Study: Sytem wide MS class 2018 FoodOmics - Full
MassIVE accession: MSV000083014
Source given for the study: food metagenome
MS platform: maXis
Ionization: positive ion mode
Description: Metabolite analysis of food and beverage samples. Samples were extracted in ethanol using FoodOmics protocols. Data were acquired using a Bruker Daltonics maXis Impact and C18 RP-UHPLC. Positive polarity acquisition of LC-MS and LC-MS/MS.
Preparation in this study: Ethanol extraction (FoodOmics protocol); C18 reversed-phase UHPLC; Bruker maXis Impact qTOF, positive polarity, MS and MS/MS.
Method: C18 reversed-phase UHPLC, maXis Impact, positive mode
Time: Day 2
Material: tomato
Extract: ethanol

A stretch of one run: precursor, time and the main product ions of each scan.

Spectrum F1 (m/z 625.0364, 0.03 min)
W ≤ 10 %: 331.955	393.969	413.976	415.972	455.988	475.992	477.989	541.007	558.015
M 10–30 %: 540.006	623.033
VS > 70 %: 622.029

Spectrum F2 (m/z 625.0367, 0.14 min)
W ≤ 10 %: 331.952	393.971	413.976	415.972	455.988	475.993	477.989	541.009	558.017
M 10–30 %: 540.006	623.032
VS > 70 %: 622.029

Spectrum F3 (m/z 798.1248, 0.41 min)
W ≤ 10 %: 132.079	178.105	623.031
M 10–30 %: 161.078	177.101	622.029
VS > 70 %: 160.075

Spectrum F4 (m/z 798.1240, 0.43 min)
W ≤ 10 %: 178.105	623.033
M 10–30 %: 161.079	177.102	622.029
VS > 70 %: 160.075

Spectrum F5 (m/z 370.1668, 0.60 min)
W ≤ 10 %: 84.075	148.061	160.074	239.133	338.021
M 10–30 %: 136.063	220.119
VS > 70 %: 238.129

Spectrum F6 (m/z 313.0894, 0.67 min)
W ≤ 10 %: 150.026	185.045	285.096
M 10–30 %: 151.036	181.090
VS > 70 %: 180.087	313.091

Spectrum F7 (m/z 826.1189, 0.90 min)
W ≤ 10 %: 146.059	189.074	206.099	540.004	624.033
M 10–30 %: 188.070	205.096	623.031
VS > 70 %: 622.028

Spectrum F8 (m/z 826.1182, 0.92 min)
W ≤ 10 %: 146.062	189.073	203.052	206.100	540.008	624.028
M 10–30 %: 188.070	205.097	623.031
VS > 70 %: 622.028

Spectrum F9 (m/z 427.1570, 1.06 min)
W ≤ 10 %: 177.056	219.018	247.099	265.102	345.194
M 10–30 %: 203.053
VS > 70 %: 427.156

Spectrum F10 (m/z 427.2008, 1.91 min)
W ≤ 10 %: 135.081	150.088	175.076	178.057	203.105	211.113	229.122	247.131	248.126	266.145
M 10–30 %: 145.027	265.143	343.165
VS > 70 %: 177.054

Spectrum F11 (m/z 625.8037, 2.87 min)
W ≤ 10 %: 331.954	393.971	413.974	415.971	455.987	475.990	477.989	541.008	558.017	559.021
M 10–30 %: 540.006	624.032
S 30–70 %: 622.028
VS > 70 %: 623.033

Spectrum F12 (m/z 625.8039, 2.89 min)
W ≤ 10 %: 331.953	351.958	393.970	455.987	475.994	477.989	478.989	541.009	558.016	559.019
M 10–30 %: 540.005	624.034
S 30–70 %: 622.029
VS > 70 %: 623.031

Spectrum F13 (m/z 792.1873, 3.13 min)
W ≤ 10 %: 207.137	225.154	416.222	427.130	487.093	518.153	634.148
M 10–30 %: 227.127	303.049	331.101	410.184	633.141
S 30–70 %: 411.163
VS > 70 %: 409.184

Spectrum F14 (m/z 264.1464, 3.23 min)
S 30–70 %: 98.060	137.059	147.043	186.031	194.072	221.059	222.066	234.063	249.054
VS > 70 %: 201.054	205.063	233.059	237.091	250.062

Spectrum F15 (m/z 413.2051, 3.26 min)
S 30–70 %: 201.059	292.071	293.085
VS > 70 %: 265.087	325.110

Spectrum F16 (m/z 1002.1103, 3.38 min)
W ≤ 10 %: 145.052	164.041	213.084	326.096
M 10–30 %: 133.060	136.075	325.091
VS > 70 %: 163.038

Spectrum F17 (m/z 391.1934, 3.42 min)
W ≤ 10 %: 230.144	345.154
M 10–30 %: 229.141
VS > 70 %: 391.194

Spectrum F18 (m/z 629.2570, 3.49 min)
W ≤ 10 %: 85.029	127.040	145.049	146.063	159.028	203.079	221.131	247.105	303.045	303.086	627.220
M 10–30 %: 289.069	320.046
VS > 70 %: 319.044

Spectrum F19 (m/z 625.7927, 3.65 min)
W ≤ 10 %: 331.952	455.989	457.205	477.990	478.991	536.264	536.768	558.018
M 10–30 %: 535.761	540.007	541.008	624.035
S 30–70 %: 622.029
VS > 70 %: 623.032

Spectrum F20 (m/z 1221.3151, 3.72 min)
W ≤ 10 %: 129.054	145.049	147.065	305.054	466.106	611.162
M 10–30 %: 304.053	465.103
VS > 70 %: 303.049

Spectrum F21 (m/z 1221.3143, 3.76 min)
W ≤ 10 %: 129.056	145.048	147.066	305.055	466.108	611.161	622.180	1210.580	1211.585
M 10–30 %: 304.053	465.104	621.180
VS > 70 %: 303.049

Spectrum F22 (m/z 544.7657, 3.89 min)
W ≤ 10 %: 145.050	161.133	163.040	273.220	458.209	544.768
M 10–30 %: 255.209	430.333	448.341	457.708	536.762
S 30–70 %: 457.205
VS > 70 %: 535.760	536.263

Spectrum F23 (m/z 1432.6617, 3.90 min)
W ≤ 10 %: 145.048	163.039	163.060	287.057	303.048	443.313	617.146	1090.548	1370.621	1373.642	1374.642
M 10–30 %: 1372.634
S 30–70 %: 1430.643
VS > 70 %: 1432.661

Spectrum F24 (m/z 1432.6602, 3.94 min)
W ≤ 10 %: 145.048	163.060	412.322	490.353	1030.521	1031.530	1048.532	1049.540	1090.546	1108.559	1372.644	1373.644	1374.641
VS > 70 %: 1432.660

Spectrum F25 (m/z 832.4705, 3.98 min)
W ≤ 10 %: 255.210
M 10–30 %: 435.274	545.348	574.374	575.377	592.384	593.390	634.396	756.445	816.464
S 30–70 %: 755.443	815.463
VS > 70 %: 754.438	814.459

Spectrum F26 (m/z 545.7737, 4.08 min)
W ≤ 10 %: 145.049	161.132	255.211	430.330	458.210	526.754	527.763	528.265	537.269
M 10–30 %: 457.707	536.765
S 30–70 %: 457.205	536.262
VS > 70 %: 535.762

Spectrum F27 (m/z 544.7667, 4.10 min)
W ≤ 10 %: 145.049	161.132	255.210	448.343	458.210	527.255	527.761	544.770
M 10–30 %: 430.332	457.708	536.764
S 30–70 %: 457.206	536.263
VS > 70 %: 535.761

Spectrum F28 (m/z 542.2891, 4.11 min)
W ≤ 10 %: 145.048	161.132	255.211	431.334	448.341	458.210	512.241	527.761	536.763
M 10–30 %: 430.334	457.707
S 30–70 %: 457.205	536.264
VS > 70 %: 535.761

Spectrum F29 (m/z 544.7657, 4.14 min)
W ≤ 10 %: 273.222
M 10–30 %: 145.049	161.132	255.210	257.078	448.343	458.204	528.261	536.766
S 30–70 %: 457.709	527.764	535.761	536.262
VS > 70 %: 457.207

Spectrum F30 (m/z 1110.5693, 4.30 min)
M 10–30 %: 255.209	474.359	577.393	637.411	1034.547	1048.527	1094.568	1108.550
S 30–70 %: 576.385	636.411	1033.541	1093.563
VS > 70 %: 1032.540	1092.561

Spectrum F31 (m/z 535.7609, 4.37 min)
W ≤ 10 %: 145.051	273.219	512.756	528.765
M 10–30 %: 140.107	161.132	255.210	458.210	526.755	527.256	528.265
S 30–70 %: 457.707	527.763
VS > 70 %: 457.206

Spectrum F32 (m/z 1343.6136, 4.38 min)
W ≤ 10 %: 163.059	711.434
M 10–30 %: 273.221	295.102	399.326	414.308	416.325	418.338	575.358	577.371	579.387
S 30–70 %: 415.321
VS > 70 %: 413.305	417.336

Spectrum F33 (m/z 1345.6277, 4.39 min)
W ≤ 10 %: 163.060	273.220	295.102	325.113	413.304	418.337	578.377	579.387	739.425	1033.521
M 10–30 %: 416.324	417.334	577.374
VS > 70 %: 415.321

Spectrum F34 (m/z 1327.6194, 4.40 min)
W ≤ 10 %: 163.060	181.122	295.102	325.112	397.310	399.325	418.339	578.377	709.415
M 10–30 %: 416.324	577.374	579.388
S 30–70 %: 417.335
VS > 70 %: 415.321

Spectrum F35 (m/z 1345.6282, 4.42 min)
W ≤ 10 %: 163.060	259.081	273.219	295.102	325.114	401.343	418.339	419.351	578.378	579.387
M 10–30 %: 417.333	577.375
S 30–70 %: 416.324
VS > 70 %: 415.321

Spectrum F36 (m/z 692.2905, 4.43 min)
M 10–30 %: 404.197	464.718	626.268	627.781	641.226
S 30–70 %: 145.050	405.203	423.082	465.224	537.244	555.123	573.135	627.276
VS > 70 %: 692.289

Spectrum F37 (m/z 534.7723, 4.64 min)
W ≤ 10 %: 119.085	163.038	273.217	401.115	428.355	429.346	469.254	525.767	526.266	526.776	527.763
VS > 70 %: 534.769

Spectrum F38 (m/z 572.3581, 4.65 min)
W ≤ 10 %: 85.030	145.049	164.106	178.123	179.035	457.203	556.358
VS > 70 %: 572.358

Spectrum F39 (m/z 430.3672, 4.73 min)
W ≤ 10 %: 140.145	161.132	162.136	255.207	413.362
M 10–30 %: 412.361
VS > 70 %: 430.368

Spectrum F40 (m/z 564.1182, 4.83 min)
W ≤ 10 %: 305.033	311.020	321.066	323.047	330.040	348.047
M 10–30 %: 274.078	295.057	329.032	365.056
S 30–70 %: 147.042	153.017	347.041
VS > 70 %: 273.075

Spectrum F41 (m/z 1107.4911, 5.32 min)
M 10–30 %: 171.111	187.145	244.090	1078.727	1078.974	1079.225	1102.974	1103.232
S 30–70 %: 86.097	136.075	143.117	229.154	1107.489
VS > 70 %: 116.070

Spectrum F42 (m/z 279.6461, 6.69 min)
M 10–30 %: 86.097	98.986	104.106	118.920	136.929	149.012	154.943	172.951	198.967	216.978
S 30–70 %: 180.957	240.099
VS > 70 %: 125.000	184.073

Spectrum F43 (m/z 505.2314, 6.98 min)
W ≤ 10 %: 142.948	194.999	227.004	323.202	460.191
M 10–30 %: 124.936	459.186
S 30–70 %: 170.978
VS > 70 %: 505.230

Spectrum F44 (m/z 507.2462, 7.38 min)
W ≤ 10 %: 188.993	245.018	325.211	461.200	462.209	479.218	505.315
M 10–30 %: 124.936	227.008
S 30–70 %: 170.979
VS > 70 %: 507.245

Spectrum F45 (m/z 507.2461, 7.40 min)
W ≤ 10 %: 245.017	325.213	479.219	505.312
M 10–30 %: 124.937	227.004	461.204
S 30–70 %: 170.979
VS > 70 %: 507.247

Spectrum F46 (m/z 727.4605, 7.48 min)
W ≤ 10 %: 337.270	507.245	599.500	694.398
VS > 70 %: 727.461

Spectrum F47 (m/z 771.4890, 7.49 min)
W ≤ 10 %: 507.241	769.492
VS > 70 %: 771.488

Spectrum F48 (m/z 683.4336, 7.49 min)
W ≤ 10 %: 508.248
M 10–30 %: 507.243
VS > 70 %: 683.435

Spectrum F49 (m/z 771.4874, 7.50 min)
W ≤ 10 %: 304.262
VS > 70 %: 771.488

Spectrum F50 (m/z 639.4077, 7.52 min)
W ≤ 10 %: 507.243
VS > 70 %: 639.408

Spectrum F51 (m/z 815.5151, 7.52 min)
W ≤ 10 %: 815.389
VS > 70 %: 815.514

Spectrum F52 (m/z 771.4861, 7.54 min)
VS > 70 %: 771.489

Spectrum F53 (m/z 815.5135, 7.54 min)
W ≤ 10 %: 133.085
VS > 70 %: 815.514

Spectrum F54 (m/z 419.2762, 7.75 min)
W ≤ 10 %: 98.985	183.044
M 10–30 %: 155.010
VS > 70 %: 419.277

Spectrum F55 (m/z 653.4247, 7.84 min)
W ≤ 10 %: 483.234
VS > 70 %: 653.422

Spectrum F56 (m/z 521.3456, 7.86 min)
M 10–30 %: 519.262
VS > 70 %: 521.344

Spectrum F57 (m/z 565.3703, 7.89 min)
W ≤ 10 %: 170.978	282.281	310.316
M 10–30 %: 509.265
VS > 70 %: 565.372

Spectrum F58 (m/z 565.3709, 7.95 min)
W ≤ 10 %: 282.277	327.339
M 10–30 %: 310.312
VS > 70 %: 565.371

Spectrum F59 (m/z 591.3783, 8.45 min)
W ≤ 10 %: 589.349	589.552
M 10–30 %: 465.369	466.382	483.377	588.557
S 30–70 %: 148.995	589.429
VS > 70 %: 591.379

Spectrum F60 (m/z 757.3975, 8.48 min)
W ≤ 10 %: 125.000	181.086	185.075	186.079	269.096	311.102	512.288	575.499
M 10–30 %: 511.291
S 30–70 %: 757.401
VS > 70 %: 184.072

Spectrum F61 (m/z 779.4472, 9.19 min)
W ≤ 10 %: 86.097	146.982	185.076	277.175	317.170	335.179	373.198	589.449	597.485	655.443
S 30–70 %: 654.443	779.449
VS > 70 %: 184.073	653.436

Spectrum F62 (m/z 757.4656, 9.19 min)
W ≤ 10 %: 124.998	137.059	185.078	231.175	249.184	337.273	573.491	615.458	631.455
M 10–30 %: 278.184	614.448
S 30–70 %: 277.180	613.448
VS > 70 %: 184.073

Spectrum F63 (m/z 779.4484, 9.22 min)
W ≤ 10 %: 146.983	277.181	317.173	351.215	373.203	589.444	598.495	655.447	671.450	721.474
S 30–70 %: 654.442
VS > 70 %: 184.073	653.440	779.445

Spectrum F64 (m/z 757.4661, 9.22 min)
W ≤ 10 %: 137.057	185.077	231.175	249.183	278.184	337.273	351.215	615.450	631.452	755.512
M 10–30 %: 613.447	614.448
S 30–70 %: 277.179
VS > 70 %: 184.073

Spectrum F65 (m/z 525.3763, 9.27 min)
W ≤ 10 %: 467.370	468.372
VS > 70 %: 525.375

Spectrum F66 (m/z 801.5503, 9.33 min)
W ≤ 10 %: 573.414	659.595	743.458	745.467
VS > 70 %: 801.550

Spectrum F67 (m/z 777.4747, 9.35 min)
W ≤ 10 %: 146.981	185.041	201.035	203.051	331.101	348.097	452.367	653.438	654.443	721.471	775.554
M 10–30 %: 184.072	347.094
VS > 70 %: 777.477

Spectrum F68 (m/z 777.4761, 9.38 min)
W ≤ 10 %: 148.997	185.075	203.056	348.092	452.374	597.486	721.480	774.522
M 10–30 %: 347.093
S 30–70 %: 184.072
VS > 70 %: 777.476

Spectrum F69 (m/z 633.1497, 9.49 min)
W ≤ 10 %: 357.068
VS > 70 %: 633.149

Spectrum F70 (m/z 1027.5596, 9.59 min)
W ≤ 10 %: 681.336	962.583
M 10–30 %: 961.582
S 30–70 %: 960.574
VS > 70 %: 959.572

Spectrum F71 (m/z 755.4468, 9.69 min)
W ≤ 10 %: 124.997	185.074	351.218	373.204	631.451	647.456	648.454	752.525	753.531
M 10–30 %: 148.995
S 30–70 %: 630.442
VS > 70 %: 184.073	629.440	755.447

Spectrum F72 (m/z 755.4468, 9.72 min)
W ≤ 10 %: 148.995	185.080	499.202	617.455	631.450	647.452	715.424	752.530
S 30–70 %: 630.445	755.446
VS > 70 %: 184.073	629.439

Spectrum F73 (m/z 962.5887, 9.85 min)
W ≤ 10 %: 681.348	682.343	683.360	684.362	736.536	799.543
VS > 70 %: 962.590

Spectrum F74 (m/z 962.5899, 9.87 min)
W ≤ 10 %: 681.347	682.348	683.361	684.364	799.532
VS > 70 %: 962.589

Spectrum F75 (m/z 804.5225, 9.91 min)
W ≤ 10 %: 665.383	739.538	745.467	747.494
M 10–30 %: 738.540
S 30–70 %: 737.534
VS > 70 %: 736.533

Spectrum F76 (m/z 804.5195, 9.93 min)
W ≤ 10 %: 623.500	739.552	745.482	758.527	759.533	801.545
M 10–30 %: 738.540
S 30–70 %: 737.537
VS > 70 %: 736.534

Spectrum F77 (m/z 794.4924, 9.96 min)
W ≤ 10 %: 146.980	184.072	667.525	738.539	739.545
S 30–70 %: 737.537
VS > 70 %: 736.534

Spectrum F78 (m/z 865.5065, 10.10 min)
W ≤ 10 %: 335.254	520.292	559.283	560.286	800.520	819.501	820.500
M 10–30 %: 519.294	799.526
S 30–70 %: 798.522
VS > 70 %: 797.519

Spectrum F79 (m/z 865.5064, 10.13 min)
W ≤ 10 %: 299.069	335.257	519.294	520.293	521.307	559.289	800.522	819.503	820.499
M 10–30 %: 799.527
S 30–70 %: 798.520
VS > 70 %: 797.517

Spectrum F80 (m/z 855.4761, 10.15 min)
W ≤ 10 %: 519.288	520.297	575.501	721.533	800.524
M 10–30 %: 283.018	799.525
S 30–70 %: 798.523
VS > 70 %: 797.521

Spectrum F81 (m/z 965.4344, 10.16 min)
W ≤ 10 %: 519.289	800.506
M 10–30 %: 799.530	963.605
S 30–70 %: 798.521
VS > 70 %: 797.517

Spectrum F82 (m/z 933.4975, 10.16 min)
W ≤ 10 %: 519.296	659.364	682.343	769.467
M 10–30 %: 313.271	681.343	799.517
S 30–70 %: 798.520
VS > 70 %: 797.518

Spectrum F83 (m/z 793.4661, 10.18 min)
W ≤ 10 %: 149.010	791.482
M 10–30 %: 335.257	520.298	669.463
S 30–70 %: 668.456
VS > 70 %: 519.297	667.455	793.463

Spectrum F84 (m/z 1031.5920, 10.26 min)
W ≤ 10 %: 216.920	681.347	964.518
M 10–30 %: 965.607
S 30–70 %: 964.611
VS > 70 %: 963.606

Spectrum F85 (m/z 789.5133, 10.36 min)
W ≤ 10 %: 185.077	375.245	603.535	645.545	786.511	787.570
M 10–30 %: 184.072
VS > 70 %: 789.513

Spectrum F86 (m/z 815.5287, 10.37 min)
W ≤ 10 %: 369.245	377.271	378.270	399.253	461.244	745.471	746.478	747.472	748.505	812.495
VS > 70 %: 815.528

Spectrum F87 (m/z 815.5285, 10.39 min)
W ≤ 10 %: 184.073	377.268	378.270	461.251	535.294	681.512	745.478	747.498	769.501
VS > 70 %: 815.528

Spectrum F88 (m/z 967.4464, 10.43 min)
W ≤ 10 %: 519.288	521.308	802.543
M 10–30 %: 801.539
S 30–70 %: 800.536
VS > 70 %: 799.534

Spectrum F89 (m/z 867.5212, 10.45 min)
W ≤ 10 %: 519.294	520.294	521.310	559.289	561.304	802.548	821.513	822.527	865.586
M 10–30 %: 801.547
S 30–70 %: 800.539
VS > 70 %: 799.533

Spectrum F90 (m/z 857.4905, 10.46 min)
W ≤ 10 %: 283.022	519.295	520.295	521.308	575.519
M 10–30 %: 801.542
S 30–70 %: 800.538
VS > 70 %: 799.535

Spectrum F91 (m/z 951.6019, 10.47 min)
W ≤ 10 %: 146.982	388.852	681.346	780.554	799.548
VS > 70 %: 951.602
